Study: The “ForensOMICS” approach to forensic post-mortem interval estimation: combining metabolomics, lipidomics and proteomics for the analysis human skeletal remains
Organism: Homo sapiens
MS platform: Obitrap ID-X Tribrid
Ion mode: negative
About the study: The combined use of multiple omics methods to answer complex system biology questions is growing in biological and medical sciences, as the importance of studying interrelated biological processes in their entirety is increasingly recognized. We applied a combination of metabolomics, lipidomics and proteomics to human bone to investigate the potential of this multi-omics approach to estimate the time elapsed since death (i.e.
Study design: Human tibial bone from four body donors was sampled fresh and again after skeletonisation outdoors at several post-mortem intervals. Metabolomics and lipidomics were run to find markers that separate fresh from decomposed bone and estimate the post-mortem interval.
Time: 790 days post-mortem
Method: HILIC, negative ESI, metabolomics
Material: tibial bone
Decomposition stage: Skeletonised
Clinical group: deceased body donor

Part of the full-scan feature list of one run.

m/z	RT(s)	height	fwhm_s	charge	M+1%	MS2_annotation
440.996	110	1.9e5	8	-	-
400.907	110	1.7e5	7	-	-
728.417	110	1.5e5	6	1	38
487.001	110	1.5e5	7	-	-
415.254	110	1.2e5	8	-	-
520.908	111	5.2e5	9	1	12
514.891	111	1.1e5	12	-	-
446.904	111	1.1e5	13	-	-
604.869	111	1.9e5	8	-	-
378.917	111	1.4e5	12	-	-
624.406	112	2.4e5	8	1	36
536.882	112	2.2e5	8	-	-
724.870	112	1.4e5	8	-	-
672.856	112	1.2e5	9	-	-
670.412	113	6.8e5	9	1	38	C31H56N7O9-
697.411	114	1.1e5	12	-	-
393.170	115	4.8e5	9	1	21
660.384	115	3.2e5	9	1	35
461.157	115	2.0e5	9	1	19
395.242	115	2.0e5	5	1	29
529.144	115	1.5e5	9	1	26
597.132	115	1.2e5	6	1	29
756.448	115	1.1e5	6	1	46
447.062	115	3.3e5	9	1	37
495.201	115	1.2e5	7	1	29
652.438	116	2.7e5	7	1	50
698.443	117	8.3e5	7	1	37	C33H60N7O9-
688.414	117	6.0e5	6	1	39
371.064	117	3.1e5	6	1	31
812.420	117	1.1e5	6	1	55
489.276	119	4.9e6	5	1	29
407.185	119	2.6e5	6	1	24
439.352	119	2.2e5	5	1	24
782.427	119	1.8e5	5	1	35
365.229	119	1.5e5	9	-	-
639.194	120	1.1e5	9	-	-
639.464	120	1.8e5	5	1	38
521.081	121	2.4e5	6	1	53
595.492	121	1.2e5	8	1	37
585.097	121	3.0e5	5	1	42
367.231	121	1.2e5	5	1	20
381.229	121	1.2e5	5	1	21
513.327	121	1.2e5	5	1	30
503.219	123	3.3e5	12	1	28
641.424	123	1.9e5	8	1	34
629.516	123	1.4e5	12	-	-
615.009	124	6.6e5	6	1	16
796.443	124	2.3e5	7	1	45
825.467	124	1.3e5	11	-	-
473.281	124	4.2e6	5	1	30	C28H42O4P-
773.546	124	7.6e5	5	1	55
598.394	124	3.4e5	13	1	50
429.299	124	2.1e5	6	1	32
619.491	124	2.0e5	9	-	-
596.999	124	1.9e5	5	-	-
524.998	124	1.1e5	5	-	-
598.511	125	2.5e5	9	-	-
357.216	125	2.2e5	8	1	24
1011.738	125	1.6e5	6	1	47
602.532	125	1.2e5	6	-	-
943.752	126	2.3e5	6	1	63
741.456	126	1.3e5	7	1	46
683.475	126	1.3e5	6	1	41
367.245	126	4.0e6	10	1	21
621.505	126	2.8e6	7	1	41	C36H70NaO6-
435.232	126	1.1e6	11	1	21
689.492	126	7.6e5	8	1	45
851.497	126	6.7e5	6	1	50
745.618	126	5.0e5	12	1	66
439.341	126	3.5e5	5	1	28
757.479	126	2.8e5	9	1	42
811.459	126	2.1e5	5	1	30
805.492	126	1.7e5	5	1	57
383.219	126	1.4e5	11	1	23
527.342	126	1.3e5	5	1	24
642.004	126	1.2e5	5	1	25
599.523	127	7.6e6	6	1	42	C36H71O6-
489.276	127	5.7e6	5	1	32
631.531	127	2.1e6	9	1	46
821.487	127	1.1e6	5	1	38
484.308	127	7.2e5	9	1	28
597.508	127	7.2e5	9	-	-
399.182	127	4.9e5	6	1	29
703.571	127	2.8e5	12	1	67
429.215	127	2.4e5	11	-	-
775.482	127	1.7e5	6	1	41
384.235	127	1.6e5	7	1	24
1075.746	127	1.6e5	4	1	55
556.347	127	1.4e5	13	1	33
497.202	128	1.4e5	11	-	-
681.001	129	3.4e5	6	1	18
571.207	129	1.8e5	14	-	-
481.352	129	1.2e5	5	1	28
419.049	130	3.1e5	9	1	30
665.006	130	1.5e5	5	1	18
616.985	130	1.2e5	6	1	11
659.115	131	2.0e5	5	1	60
583.117	131	1.4e5	5	1	49
715.003	135	1.1e5	5	1	17
653.403	143	1.4e5	6	1	48
